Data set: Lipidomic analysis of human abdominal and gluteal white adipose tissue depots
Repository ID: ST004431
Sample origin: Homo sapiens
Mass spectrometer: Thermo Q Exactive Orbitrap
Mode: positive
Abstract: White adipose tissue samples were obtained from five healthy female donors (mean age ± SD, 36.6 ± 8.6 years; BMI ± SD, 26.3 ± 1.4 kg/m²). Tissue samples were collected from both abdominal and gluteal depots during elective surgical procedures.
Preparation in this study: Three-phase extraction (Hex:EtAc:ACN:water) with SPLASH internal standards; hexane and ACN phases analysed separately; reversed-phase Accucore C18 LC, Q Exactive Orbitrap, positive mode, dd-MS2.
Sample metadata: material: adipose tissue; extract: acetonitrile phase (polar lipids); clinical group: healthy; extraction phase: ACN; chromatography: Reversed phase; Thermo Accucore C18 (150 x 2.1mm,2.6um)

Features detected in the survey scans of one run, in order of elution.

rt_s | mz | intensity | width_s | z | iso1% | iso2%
157 | 514.3773 | 1.2e5 | 72 | 2 | 70 | -
157 | 307.1908 | 7.1e4 | 24 | - | - | -
157 | 271.1545 | 6.5e4 | 16 | - | - | -
157 | 363.8709 | 4.6e4 | 75 | - | - | -
157 | 656.5840 | 3.7e4 | 35 | - | - | -
160 | 316.2853 | 5.0e5 | 13 | - | - | -
160 | 735.4207 | 4.9e5 | 11 | - | - | -
160 | 334.3112 | 2.8e5 | 8 | - | - | -
160 | 374.3446 | 2.8e5 | 11 | - | - | -
160 | 283.2638 | 1.9e5 | 107 | - | - | -
160 | 604.4434 | 7.2e4 | 16 | - | - | -
163 | 375.2513 | 3.3e5 | 13 | - | - | -
163 | 384.3115 | 1.6e5 | 13 | - | - | -
163 | 492.3651 | 1.5e5 | 29 | 2 | 49 | -
163 | 613.4274 | 7.6e4 | 13 | - | - | -
163 | 285.2430 | 7.3e4 | 123 | - | - | -
163 | 311.8690 | 7.2e4 | 123 | - | - | -
163 | 442.3354 | 6.5e4 | 16 | - | - | -
163 | 560.4175 | 6.2e4 | 16 | - | - | -
163 | 430.3902 | 4.0e4 | 27 | - | - | -
165 | 470.3518 | 2.1e5 | 16 | 2 | 52 | -
165 | 311.2951 | 1.4e5 | 19 | - | - | -
165 | 400.3794 | 1.4e5 | 8 | - | - | -
165 | 262.8885 | 1.2e5 | 126 | - | - | -
165 | 341.3057 | 1.1e5 | 107 | - | - | -
165 | 326.2696 | 1.0e5 | 11 | - | - | -
165 | 320.3164 | 5.7e4 | 13 | - | - | -
165 | 376.3257 | 4.4e4 | 56 | - | - | -
168 | 253.1804 | 2.3e5 | 21 | - | - | -
168 | 448.3391 | 2.3e5 | 16 | 2 | 44 | -
168 | 483.4533 | 1.7e5 | 13 | - | - | -
168 | 762.4548 | 1.6e5 | 16 | - | - | -
168 | 400.3610 | 1.3e5 | 21 | - | - | -
168 | 427.2469 | 1.1e5 | 38 | - | - | -
168 | 511.3047 | 1.1e5 | 16 | - | - | -
168 | 878.6426 | 1.1e5 | 13 | - | - | -
168 | 450.3223 | 1.0e5 | 24 | - | - | -
168 | 544.3859 | 8.3e4 | 11 | - | - | -
171 | 426.3251 | 2.3e5 | 13 | - | - | -
171 | 834.6167 | 2.0e5 | 16 | 1 | 50 | -
171 | 753.4231 | 1.9e5 | 13 | - | - | -
171 | 546.3572 | 1.8e5 | 13 | - | - | -
171 | 732.4447 | 1.4e5 | 13 | - | - | -
171 | 760.4751 | 1.2e5 | 11 | - | - | -
171 | 737.3996 | 1.1e5 | 13 | - | - | -
171 | 350.3062 | 5.4e4 | 16 | - | - | -
171 | 580.9191 | 4.9e4 | 48 | - | - | -
173 | 576.3790 | 1.9e5 | 8 | - | - | -
173 | 497.4251 | 9.6e4 | 38 | - | - | -
173 | 541.4516 | 7.7e4 | 32 | - | - | -
173 | 472.3645 | 7.6e4 | 19 | - | - | -
173 | 585.4774 | 4.9e4 | 21 | - | - | -
173 | 431.8587 | 4.7e4 | 102 | - | - | -
173 | 453.8620 | 4.3e4 | 64 | - | - | -
176 | 400.3431 | 5.2e5 | 13 | - | - | -
176 | 790.5902 | 4.3e5 | 16 | 1 | 44 | -
176 | 408.2308 | 4.3e5 | 13 | - | - | -
176 | 804.5022 | 3.7e5 | 13 | - | - | -
176 | 407.3376 | 1.8e5 | 11 | - | - | -
176 | 728.4501 | 1.7e5 | 16 | - | - | -
176 | 400.1822 | 1.5e5 | 120 | - | - | -
176 | 429.3198 | 1.1e5 | 21 | - | - | -
176 | 363.1726 | 1.0e5 | 16 | - | - | -
176 | 492.8855 | 9.9e4 | 123 | - | - | -
176 | 299.1108 | 9.1e4 | 126 | - | - | -
176 | 453.3991 | 7.0e4 | 32 | - | - | -
176 | 277.1288 | 5.0e4 | 78 | - | - | -
179 | 259.1697 | 2.8e5 | 16 | - | - | -
179 | 505.3546 | 8.3e4 | 126 | - | - | -
179 | 436.8715 | 7.2e4 | 99 | - | - | -
179 | 379.9174 | 7.1e4 | 72 | - | - | -
179 | 686.4974 | 6.8e4 | 115 | - | - | -
179 | 252.2175 | 5.5e4 | 96 | - | - | -
179 | 545.4620 | 4.8e4 | 91 | - | - | -
179 | 504.8603 | 4.4e4 | 16 | - | - | -
181 | 312.3267 | 5.3e5 | 11 | - | - | -
181 | 381.3412 | 1.9e5 | 13 | - | - | -
181 | 384.3479 | 1.6e5 | 19 | - | - | -
181 | 439.4268 | 1.2e5 | 13 | - | - | -
181 | 447.9050 | 7.9e4 | 78 | - | - | -
181 | 395.3556 | 6.8e4 | 16 | - | - | -
181 | 373.2961 | 5.5e4 | 115 | - | - | -
181 | 334.8763 | 5.0e4 | 86 | - | - | -
181 | 356.3167 | 4.7e4 | 13 | - | - | -
181 | 374.0639 | 3.9e4 | 32 | - | - | -
184 | 426.3584 | 4.4e5 | 11 | - | - | -
184 | 399.3586 | 2.6e5 | 11 | - | - | -
184 | 432.2816 | 8.5e4 | 123 | - | - | -
184 | 404.3016 | 4.8e4 | 67 | - | - | -
184 | 499.0798 | 4.7e4 | 78 | - | - | -
187 | 398.3637 | 3.1e5 | 22 | - | - | -
187 | 428.3748 | 2.1e5 | 11 | - | - | -
187 | 378.3585 | 1.4e5 | 56 | - | - | -
187 | 385.1791 | 1.0e5 | 70 | - | - | -
187 | 354.3373 | 9.4e4 | 19 | - | - | -
187 | 352.8982 | 6.8e4 | 112 | - | - | -
187 | 689.4941 | 6.6e4 | 43 | - | - | -
187 | 389.5890 | 6.6e4 | 24 | - | - | -
187 | 437.8759 | 5.4e4 | 35 | - | - | -
187 | 341.2329 | 4.6e4 | 24 | - | - | -
189 | 328.3579 | 3.0e5 | 22 | - | - | -
189 | 424.8978 | 2.0e5 | 123 | - | - | -
189 | 306.8523 | 1.7e5 | 129 | - | - | -
189 | 561.3652 | 9.2e4 | 78 | 2 | 57 | -
189 | 363.2287 | 8.9e4 | 126 | - | - | -
189 | 441.8879 | 8.7e4 | 123 | - | - | -
189 | 358.8547 | 7.8e4 | 75 | - | - | -
189 | 307.8575 | 6.0e4 | 94 | - | - | -
189 | 426.8424 | 5.8e4 | 48 | - | - | -
189 | 315.2536 | 5.6e4 | 30 | - | - | -
189 | 482.8563 | 5.4e4 | 115 | - | - | -
189 | 493.1235 | 5.3e4 | 78 | - | - | -
189 | 409.3725 | 4.4e4 | 30 | - | - | -
192 | 333.3005 | 5.0e5 | 27 | 1 | 20 | -
192 | 395.4004 | 4.7e5 | 11 | - | - | -
192 | 411.1726 | 1.6e5 | 43 | - | - | -
192 | 285.3351 | 1.5e5 | 72 | - | - | -
192 | 423.1999 | 1.3e5 | 126 | - | - | -
192 | 297.2794 | 1.2e5 | 19 | - | - | -
192 | 313.3665 | 1.1e5 | 80 | - | - | -
192 | 456.2310 | 1.1e5 | 16 | - | - | -
192 | 360.3632 | 9.5e4 | 22 | - | - | -
192 | 356.3893 | 8.9e4 | 72 | - | - | -
192 | 477.3595 | 7.0e4 | 13 | - | - | -
192 | 460.3648 | 6.3e4 | 32 | - | - | -
192 | 560.8731 | 6.3e4 | 94 | - | - | -
192 | 385.8736 | 6.2e4 | 112 | - | - | -
192 | 564.3603 | 5.4e4 | 104 | - | - | -
192 | 488.8739 | 4.7e4 | 32 | - | - | -
192 | 507.1389 | 4.7e4 | 32 | - | - | -
195 | 363.3110 | 4.9e5 | 13 | - | - | -
195 | 463.1318 | 4.8e5 | 8 | - | - | -
195 | 518.3228 | 2.7e5 | 11 | - | - | -
195 | 311.2563 | 2.0e5 | 22 | - | - | -
195 | 744.4455 | 1.5e5 | 19 | - | - | -
195 | 306.3006 | 1.4e5 | 19 | - | - | -
195 | 352.2467 | 1.3e5 | 62 | - | - | -
195 | 435.3458 | 1.1e5 | 13 | - | - | -
195 | 513.3893 | 1.0e5 | 38 | 2 | 57 | -
195 | 501.3570 | 8.7e4 | 13 | - | - | -
195 | 628.5525 | 8.0e4 | 123 | - | - | -
195 | 535.9033 | 7.8e4 | 38 | - | - | -
195 | 340.3580 | 5.1e4 | 120 | - | - | -
198 | 392.2930 | 4.2e5 | 11 | - | - | -
198 | 289.2742 | 3.7e5 | 35 | 1 | 17 | -
198 | 375.3226 | 3.0e5 | 215 | - | - | -
198 | 412.3063 | 2.4e5 | 11 | - | - | -
198 | 384.3113 | 1.7e5 | 13 | - | - | -
198 | 640.8959 | 1.3e5 | 94 | - | - | -
198 | 334.3319 | 1.1e5 | 22 | - | - | -
198 | 429.2622 | 8.5e4 | 35 | - | - | -
198 | 317.8863 | 7.8e4 | 118 | - | - | -
198 | 623.9556 | 7.6e4 | 59 | - | - | -
198 | 327.2020 | 5.2e4 | 24 | - | - | -
198 | 261.1120 | 4.6e4 | 99 | - | - | -
200 | 451.2313 | 1.4e5 | 126 | - | - | -
200 | 498.9021 | 9.2e4 | 46 | - | - | -
200 | 646.3812 | 6.5e4 | 120 | - | - | -
200 | 368.2204 | 6.4e4 | 48 | - | - | -
200 | 279.1807 | 6.3e4 | 107 | - | - | -
200 | 272.9449 | 6.0e4 | 96 | - | - | -
200 | 452.3382 | 5.6e4 | 35 | - | - | -
200 | 509.8759 | 4.8e4 | 112 | - | - | -
203 | 397.3796 | 3.5e5 | 11 | - | - | -
203 | 454.2928 | 3.3e5 | 16 | - | - | -
203 | 430.3898 | 2.0e5 | 8 | - | - | -
203 | 316.2848 | 1.7e5 | 19 | - | - | -
206 | 379.2530 | 3.3e5 | 94 | - | - | -
206 | 804.6038 | 2.5e5 | 16 | - | - | -
206 | 395.3651 | 2.2e5 | 104 | - | - | -
206 | 287.1491 | 1.5e5 | 21 | - | - | -
206 | 260.1579 | 9.6e4 | 166 | - | - | -
208 | 756.4882 | 4.6e5 | 11 | - | - | -
208 | 270.2431 | 3.3e5 | 13 | - | - | -
208 | 760.5795 | 3.3e5 | 16 | - | - | -
208 | 466.4112 | 2.8e5 | 13 | - | - | -
208 | 447.2779 | 2.3e5 | 11 | - | - | -
208 | 404.3377 | 2.2e5 | 16 | - | - | -
211 | 421.3529 | 3.6e5 | 13 | - | - | -
211 | 1079.6411 | 2.1e5 | 13 | - | - | -
211 | 711.5080 | 1.6e5 | 21 | - | - | -
211 | 461.8301 | 1.4e5 | 24 | - | - | -
211 | 554.4191 | 1.1e5 | 56 | - | - | -
211 | 268.2124 | 1.0e5 | 183 | - | - | -
216 | 682.3646 | 5.1e5 | 51 | 1 | 47 | -
216 | 286.2746 | 5.0e5 | 11 | - | - | -
216 | 637.3062 | 3.8e5 | 40 | 1 | 34 | -
216 | 716.5527 | 3.4e5 | 13 | 1 | 50 | -
216 | 392.2657 | 2.6e5 | 335 | - | - | -
216 | 362.8665 | 1.4e5 | 145 | - | - | -
216 | 483.8433 | 8.3e4 | 38 | - | - | -
216 | 442.7922 | 7.8e4 | 67 | - | - | -
216 | 372.3479 | 7.7e4 | 13 | - | - | -
216 | 425.3674 | 6.5e4 | 43 | - | - | -
216 | 644.4957 | 6.3e4 | 100 | - | - | -
216 | 453.3440 | 6.1e4 | 43 | - | - | -
219 | 337.2355 | 4.2e5 | 13 | - | - | -
219 | 332.2800 | 1.6e5 | 8 | - | - | -
219 | 278.8940 | 1.5e5 | 271 | - | - | -
219 | 294.8791 | 1.2e5 | 148 | - | - | -
219 | 420.2775 | 9.4e4 | 102 | - | - | -
219 | 790.5899 | 7.1e4 | 30 | - | - | -
221 | 373.9006 | 8.4e4 | 129 | - | - | -
221 | 398.3638 | 6.4e4 | 11 | - | - | -
221 | 363.3107 | 6.3e4 | 70 | - | - | -
221 | 598.4452 | 6.1e4 | 49 | - | - | -
224 | 306.8524 | 2.0e5 | 345 | - | - | -
224 | 430.8546 | 7.1e4 | 118 | - | - | -
224 | 491.1132 | 6.1e4 | 83 | - | - | -
224 | 456.2312 | 5.1e4 | 19 | - | - | -
224 | 334.3041 | 4.6e4 | 13 | - | - | -
224 | 368.8232 | 4.4e4 | 27 | - | - | -
227 | 430.3904 | 3.3e5 | 19 | - | - | -
227 | 370.4053 | 2.3e5 | 11 | - | - | -
227 | 534.4171 | 1.9e5 | 11 | - | - | -
227 | 584.4545 | 1.6e5 | 16 | - | - | -
227 | 499.3063 | 1.4e5 | 83 | - | - | -
227 | 316.2126 | 8.3e4 | 100 | - | - | -
227 | 395.2891 | 7.4e4 | 76 | - | - | -
227 | 477.0978 | 6.8e4 | 107 | - | - | -
230 | 506.3620 | 4.0e5 | 13 | 1 | 31 | -
230 | 764.4112 | 1.9e5 | 13 | - | - | -
230 | 311.2565 | 1.4e5 | 43 | - | - | -
230 | 697.4395 | 8.8e4 | 16 | - | - | -
230 | 470.8527 | 7.9e4 | 46 | - | - | -
230 | 255.2325 | 7.0e4 | 118 | - | - | -
230 | 630.5076 | 6.1e4 | 13 | - | - | -
230 | 572.4893 | 5.5e4 | 13 | - | - | -
230 | 341.2329 | 5.3e4 | 19 | - | - | -
230 | 331.0029 | 4.5e4 | 19 | - | - | -
232 | 547.3176 | 3.8e5 | 8 | - | - | -
232 | 390.3130 | 2.0e5 | 11 | - | - | -
232 | 412.2962 | 1.3e5 | 11 | - | - | -
232 | 557.4457 | 5.0e4 | 30 | - | - | -
232 | 458.3488 | 4.4e4 | 27 | - | - | -
235 | 510.3569 | 1.2e5 | 22 | - | - | -
235 | 659.2891 | 1.0e5 | 105 | - | - | -
235 | 860.5965 | 6.1e4 | 81 | - | - | -
235 | 642.4719 | 5.2e4 | 54 | - | - | -
238 | 484.4372 | 2.3e5 | 11 | - | - | -
238 | 446.3493 | 1.1e5 | 16 | - | - | -
238 | 505.3550 | 9.5e4 | 105 | - | - | -
238 | 513.4191 | 6.2e4 | 78 | - | - | -
238 | 384.3115 | 5.8e4 | 16 | - | - | -
240 | 328.3581 | 4.1e5 | 16 | 1 | 23 | -
240 | 464.3154 | 2.5e5 | 11 | - | - | -
240 | 467.4582 | 1.5e5 | 13 | - | - | -
240 | 443.3530 | 1.3e5 | 11 | - | - | -
240 | 338.3425 | 9.6e4 | 86 | - | - | -
240 | 353.3425 | 8.9e4 | 38 | - | - | -
240 | 374.5795 | 5.8e4 | 32 | - | - | -
240 | 499.0800 | 5.5e4 | 89 | - | - | -
243 | 284.8705 | 1.5e5 | 276 | - | - | -
243 | 435.3704 | 1.2e5 | 27 | - | - | -
243 | 480.4273 | 9.5e4 | 13 | - | - | -
243 | 417.8038 | 6.0e4 | 46 | - | - | -
246 | 256.2641 | 3.1e5 | 16 | - | - | -
246 | 314.3424 | 2.5e5 | 16 | - | - | -
246 | 286.2299 | 2.2e5 | 13 | - | - | -
246 | 369.3848 | 1.3e5 | 16 | - | - | -
246 | 457.3513 | 1.2e5 | 13 | - | - | -
246 | 398.4005 | 1.2e5 | 27 | - | - | -
246 | 733.5203 | 7.3e4 | 54 | 2 | 112 | -
248 | 298.3475 | 2.5e5 | 143 | - | - | -
248 | 650.4412 | 2.1e5 | 19 | - | - | -
248 | 259.1698 | 2.0e5 | 13 | - | - | -
248 | 745.4487 | 1.7e5 | 11 | - | - | -
248 | 712.0086 | 9.9e4 | 51 | - | - | -
248 | 765.3741 | 8.9e4 | 11 | - | - | -
251 | 428.3748 | 3.4e5 | 11 | - | - | -
251 | 391.3427 | 2.4e5 | 19 | - | - | -
251 | 689.4942 | 1.8e5 | 35 | 2 | 91 | -
251 | 373.2962 | 4.4e4 | 24 | - | - | -
254 | 749.4006 | 3.3e5 | 14 | 1 | 45 | -
254 | 518.3708 | 1.7e5 | 14 | - | - | -
254 | 351.1001 | 1.3e5 | 124 | - | - | -
254 | 546.4012 | 1.2e5 | 65 | - | - | -
254 | 523.3259 | 1.2e5 | 16 | - | - | -
254 | 772.4772 | 9.9e4 | 11 | - | - | -
254 | 688.5250 | 9.0e4 | 19 | - | - | -
256 | 645.4678 | 2.6e5 | 43 | 2 | 65 | -
256 | 667.4808 | 2.3e5 | 27 | 2 | 72 | -
256 | 270.3161 | 8.1e4 | 153 | - | - | -
256 | 370.3691 | 6.2e4 | 35 | - | - | -
259 | 354.3375 | 4.3e5 | 14 | - | - | -
259 | 371.1023 | 3.8e5 | 11 | - | - | -
259 | 326.3062 | 2.9e5 | 11 | - | - | -
259 | 336.3268 | 2.0e5 | 14 | - | - | -
259 | 385.3794 | 8.5e4 | 14 | - | - | -
259 | 498.8431 | 4.8e4 | 41 | - | - | -
262 | 376.3198 | 4.3e5 | 14 | - | - | -
262 | 623.4545 | 3.5e5 | 30 | 2 | 64 | -
262 | 388.3946 | 8.3e4 | 13 | - | - | -
262 | 353.3059 | 6.9e4 | 11 | - | - | -
262 | 372.3483 | 5.6e4 | 16 | - | - | -
262 | 261.1121 | 4.7e4 | 35 | - | - | -
265 | 601.4415 | 3.9e5 | 40 | 2 | 68 | -
265 | 427.3901 | 2.7e5 | 14 | - | - | -
265 | 802.5237 | 2.5e5 | 11 | - | - | -
265 | 368.2206 | 7.3e4 | 116 | - | - | -
265 | 325.3109 | 5.9e4 | 14 | - | - | -
265 | 268.1995 | 4.2e4 | 49 | - | - | -
267 | 579.4283 | 4.6e5 | 27 | 2 | 55 | -
267 | 423.4322 | 2.4e5 | 11 | - | - | -
267 | 426.3955 | 1.7e5 | 11 | - | - | -
267 | 400.1824 | 1.4e5 | 180 | - | - | -
267 | 385.2355 | 8.1e4 | 97 | - | - | -
267 | 304.1551 | 5.8e4 | 38 | - | - | -
270 | 342.3011 | 3.7e5 | 11 | - | - | -
270 | 466.4119 | 5.5e4 | 30 | - | - | -
270 | 674.4137 | 4.6e4 | 19 | - | - | -
273 | 557.4150 | 4.3e5 | 46 | 2 | 61 | -
273 | 325.2723 | 5.4e4 | 16 | - | - | -
276 | 395.3279 | 4.1e5 | 11 | - | - | -
276 | 535.4020 | 3.9e5 | 51 | 2 | 66 | -
276 | 314.3061 | 2.9e5 | 11 | - | - | -
276 | 546.3545 | 2.1e5 | 11 | - | - | -
278 | 270.2798 | 3.4e5 | 13 | - | - | -
278 | 513.3889 | 3.1e5 | 51 | 2 | 71 | -
278 | 390.3226 | 9.8e4 | 345 | - | - | -
281 | 364.3430 | 3.6e5 | 35 | - | - | -
281 | 412.4159 | 3.5e5 | 16 | - | - | -
281 | 384.3116 | 2.3e5 | 13 | - | - | -
281 | 347.3163 | 2.3e5 | 11 | - | - | -
281 | 423.2884 | 1.8e5 | 13 | - | - | -
281 | 385.2107 | 1.7e5 | 129 | - | - | -
281 | 421.8319 | 1.2e5 | 13 | - | - | -
281 | 306.2432 | 6.1e4 | 73 | - | - | -
281 | 362.2905 | 5.9e4 | 75 | - | - | -
281 | 509.8763 | 5.3e4 | 70 | - | - | -
283 | 363.2936 | 3.4e5 | 83 | 1 | 24 | -
283 | 259.1697 | 2.8e5 | 11 | - | - | -
283 | 491.3756 | 2.8e5 | 62 | 2 | 56 | -
283 | 393.2910 | 1.9e5 | 16 | - | - | -
283 | 512.4686 | 1.6e5 | 16 | - | - | -
283 | 470.3500 | 1.1e5 | 13 | - | - | -
283 | 398.3274 | 8.7e4 | 13 | - | - | -
283 | 920.6905 | 7.0e4 | 35 | - | - | -
283 | 411.1729 | 6.2e4 | 32 | - | - | -
283 | 298.2465 | 5.8e4 | 33 | - | - | -
283 | 337.2168 | 5.7e4 | 16 | - | - | -
283 | 656.5838 | 5.2e4 | 35 | - | - | -
283 | 308.2803 | 5.2e4 | 38 | - | - | -
283 | 452.3387 | 5.2e4 | 27 | - | - | -
283 | 520.3333 | 4.8e4 | 27 | - | - | -
286 | 358.2018 | 2.7e5 | 375 | - | - | -
286 | 469.3629 | 2.1e5 | 46 | 2 | 49 | -
286 | 324.2176 | 1.3e5 | 369 | - | - | -
286 | 282.2798 | 1.2e5 | 54 | - | - | -
286 | 287.1493 | 5.8e4 | 57 | - | - | -
286 | 476.3590 | 5.8e4 | 19 | - | - | -
286 | 374.0641 | 5.4e4 | 70 | - | - | -
286 | 804.5039 | 4.8e4 | 19 | - | - | -
286 | 255.1961 | 4.7e4 | 35 | - | - | -
289 | 303.2900 | 2.1e5 | 13 | - | - | -
289 | 964.7162 | 6.5e4 | 21 | - | - | -
289 | 598.4461 | 5.5e4 | 27 | - | - | -
292 | 447.3487 | 1.4e5 | 64 | - | - | -
292 | 876.6634 | 1.1e5 | 32 | - | - | -
292 | 322.1863 | 7.4e4 | 124 | - | - | -
292 | 516.3920 | 6.9e4 | 89 | - | - | -
292 | 374.5791 | 5.7e4 | 32 | - | - | -
294 | 495.4897 | 3.0e5 | 13 | - | - | -
294 | 409.3115 | 2.3e5 | 19 | - | - | -
294 | 548.3947 | 1.9e5 | 43 | 3 | 67 | -
294 | 832.6369 | 1.6e5 | 24 | - | - | -
294 | 563.0704 | 1.5e5 | 40 | 3 | 65 | -
294 | 577.7460 | 9.7e4 | 59 | 3 | 69 | -
294 | 773.4849 | 7.2e4 | 99 | - | - | -
294 | 592.4206 | 6.9e4 | 32 | 3 | 94 | -
294 | 560.8733 | 6.7e4 | 94 | - | - | -
294 | 519.7129 | 6.1e4 | 29 | - | - | -
294 | 490.3758 | 5.6e4 | 43 | - | - | -
294 | 488.3595 | 5.4e4 | 54 | - | - | -
294 | 507.1393 | 5.1e4 | 84 | - | - | -
297 | 342.3008 | 2.1e5 | 13 | - | - | -
297 | 356.2793 | 9.1e4 | 37 | - | - | -
297 | 414.3220 | 8.4e4 | 16 | - | - | -
297 | 835.5874 | 8.2e4 | 38 | 2 | 84 | -
297 | 510.4375 | 7.3e4 | 38 | - | - | -
297 | 341.2694 | 5.4e4 | 19 | - | - | -
297 | 299.2223 | 5.3e4 | 65 | - | - | -
300 | 533.7195 | 1.8e5 | 37 | 3 | 81 | -
300 | 788.6106 | 1.7e5 | 37 | - | - | -
300 | 792.0634 | 1.5e5 | 59 | - | - | -
300 | 813.5748 | 1.1e5 | 45 | 2 | 91 | -
300 | 363.2526 | 1.0e5 | 64 | - | - | -
302 | 519.3770 | 1.9e5 | 43 | - | - | -
302 | 792.5654 | 6.6e4 | 24 | - | - | -
305 | 340.3944 | 4.2e5 | 54 | 1 | 31 | -
305 | 769.5485 | 2.9e5 | 51 | 2 | 83 | -
305 | 672.5441 | 2.4e5 | 19 | 1 | 41 | -
305 | 431.3846 | 1.8e5 | 46 | - | - | -
305 | 744.5848 | 1.7e5 | 19 | - | - | -
305 | 466.4117 | 8.6e4 | 32 | - | - | -
305 | 279.1807 | 6.5e4 | 110 | - | - | -
305 | 573.8505 | 5.5e4 | 27 | - | - | -
305 | 410.2767 | 5.1e4 | 11 | - | - | -
308 | 504.3692 | 4.4e5 | 13 | - | - | -
308 | 747.5354 | 4.2e5 | 56 | 2 | 86 | -
